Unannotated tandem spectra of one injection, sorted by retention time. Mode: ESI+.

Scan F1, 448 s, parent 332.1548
[80.9482,6]; [105.0430,7]; [126.9374,8]; [149.0639,100]; [149.1251,2]; [150.0725,6]; [172.9502,4]; [187.9556,2]; [259.1570,7]; [265.1241,6]; [290.9796,6]; [315.1142,9]; [326.0202,10]

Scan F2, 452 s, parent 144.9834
[98.1032,4]; [101.1242,10]; [103.9575,14]; [121.9315,9]; [121.9659,67]; [122.9574,14]; [131.9592,7]; [144.9852,100]

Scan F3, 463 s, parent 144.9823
[103.9560,6]; [121.9383,11]; [121.9676,51]; [122.8747,3]; [123.1637,2]; [123.9398,5]; [123.9657,11]; [144.9803,100]

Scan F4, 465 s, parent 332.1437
[149.0162,8]; [149.0608,100]; [150.0636,10]; [313.1771,8]; [315.1247,6]; [327.8697,10]; [330.1955,9]

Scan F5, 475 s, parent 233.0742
[175.1171,3]; [191.1605,1]; [233.0780,100]

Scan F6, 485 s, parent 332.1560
[127.1428,11]; [148.9587,6]; [149.0129,17]; [149.0600,100]; [149.9507,4]; [150.0013,5]; [151.0543,16]; [151.1026,25]; [315.1122,13]; [316.0861,8]; [317.2728,7]

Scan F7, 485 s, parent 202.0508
[104.0547,16]; [126.0593,14]; [133.0123,5]; [186.1316,14]; [202.0473,100]

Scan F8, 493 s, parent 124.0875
[123.0890,18]; [123.9701,21]; [124.0359,28]; [124.0837,100]

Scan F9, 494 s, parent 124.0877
[123.0894,14]; [123.9658,20]; [124.0389,26]; [124.0861,100]

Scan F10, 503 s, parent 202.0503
[111.8418,3]; [202.0480,100]

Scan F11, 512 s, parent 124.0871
[123.9055,12]; [123.9622,6]; [124.0331,14]; [124.0474,16]; [124.0870,100]; [124.1142,3]

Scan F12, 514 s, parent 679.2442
[243.0956,1]; [251.0522,2]; [337.1046,52]; [338.1043,8]; [339.1080,1]; [364.9939,3]; [365.0208,1]; [365.1339,100]; [366.0591,1]; [366.1377,20]; [367.1375,4]; [368.0635,1]; [439.2059,1]; [495.2635,4]; [496.2543,2]; [551.2118,1]; [551.3337,5]; [607.3554,1]; [607.3938,2]; [663.4572,8]; [664.4109,2]; [664.4537,3]; [677.4990,1]

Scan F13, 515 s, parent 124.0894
[123.0892,6]; [123.9690,11]; [124.0383,3]; [124.0893,100]

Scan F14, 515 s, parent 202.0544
[200.8541,7]; [201.0995,8]; [201.1231,9]; [201.1622,11]; [201.2379,13]; [202.0517,100]; [202.1620,9]

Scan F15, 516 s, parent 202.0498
[177.9690,6]; [202.0501,100]

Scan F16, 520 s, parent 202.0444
[201.0722,31]; [201.1024,5]; [201.1130,9]; [201.1877,11]; [202.0107,18]; [202.0537,100]; [202.1411,14]; [202.1781,5]

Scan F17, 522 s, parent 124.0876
[123.0906,11]; [123.9703,7]; [124.0876,100]; [124.2129,1]

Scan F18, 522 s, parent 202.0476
[182.0430,15]; [202.0470,100]

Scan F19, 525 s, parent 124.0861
[123.0789,15]; [124.0868,100]

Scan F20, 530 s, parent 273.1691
[137.0634,9]; [184.8818,10]; [206.8782,11]; [230.1716,11]; [273.1707,100]

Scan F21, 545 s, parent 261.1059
[260.1218,3]; [260.1586,2]; [261.0263,7]; [261.0680,12]; [261.1085,100]; [261.2665,1]

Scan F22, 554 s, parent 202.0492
[90.9782,9]; [202.0509,100]

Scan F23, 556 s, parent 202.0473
[114.0316,11]; [183.0840,15]; [202.0505,100]

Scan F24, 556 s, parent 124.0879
[83.0580,5]; [124.0859,100]

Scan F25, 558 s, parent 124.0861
[123.0566,7]; [123.9603,8]; [124.0239,4]; [124.0431,14]; [124.0878,100]

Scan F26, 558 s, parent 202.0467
[87.0288,14]; [162.9040,8]; [163.0765,17]; [182.0370,17]; [202.0470,100]

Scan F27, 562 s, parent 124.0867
[123.0443,4]; [123.9660,11]; [124.0866,100]

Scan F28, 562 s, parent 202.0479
[183.1319,7]; [202.0497,100]

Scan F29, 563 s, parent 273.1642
[206.0881,100]; [271.1295,69]

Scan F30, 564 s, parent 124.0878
[76.9449,6]; [124.0886,100]

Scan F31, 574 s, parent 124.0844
[123.9610,15]; [124.0687,30]; [124.0861,100]

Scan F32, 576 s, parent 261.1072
[199.0826,8]; [259.1536,7]; [261.1034,100]

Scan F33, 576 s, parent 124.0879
[122.9643,6]; [123.0758,5]; [123.9720,12]; [124.0304,5]; [124.0881,100]

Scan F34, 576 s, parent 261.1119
[90.9605,6]; [261.1120,100]

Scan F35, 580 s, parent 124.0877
[123.0809,17]; [123.9670,30]; [124.0873,100]; [124.5712,2]

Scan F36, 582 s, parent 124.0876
[123.0832,23]; [123.8663,15]; [123.9658,27]; [124.0113,15]; [124.0920,100]; [124.1590,3]

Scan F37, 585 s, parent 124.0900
[123.0944,20]; [123.9692,22]; [124.0399,12]; [124.0890,100]

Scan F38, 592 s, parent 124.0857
[123.9631,13]; [124.0875,100]; [124.4038,8]

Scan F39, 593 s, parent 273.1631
[217.0376,100]; [233.0453,21]; [237.2203,62]

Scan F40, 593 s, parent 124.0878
[123.0918,15]; [123.9278,11]; [123.9630,24]; [124.0884,100]

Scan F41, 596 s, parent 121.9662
[75.9974,1]; [103.9550,11]; [121.9674,100]

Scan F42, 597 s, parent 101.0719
[94.0390,7]; [101.0688,100]

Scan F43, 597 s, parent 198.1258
[91.0505,20]; [105.0309,100]; [158.9461,24]; [165.9758,12]; [171.9869,30]; [189.0071,27]; [191.9790,18]; [198.1275,95]

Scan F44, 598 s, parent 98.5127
[87.0051,18]; [92.9522,12]; [98.5122,100]

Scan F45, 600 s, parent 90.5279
[83.9905,88]; [87.0075,55]; [87.5082,100]

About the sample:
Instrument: maXis
Study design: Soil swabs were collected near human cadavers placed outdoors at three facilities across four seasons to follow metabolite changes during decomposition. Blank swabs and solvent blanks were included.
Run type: blank
Method: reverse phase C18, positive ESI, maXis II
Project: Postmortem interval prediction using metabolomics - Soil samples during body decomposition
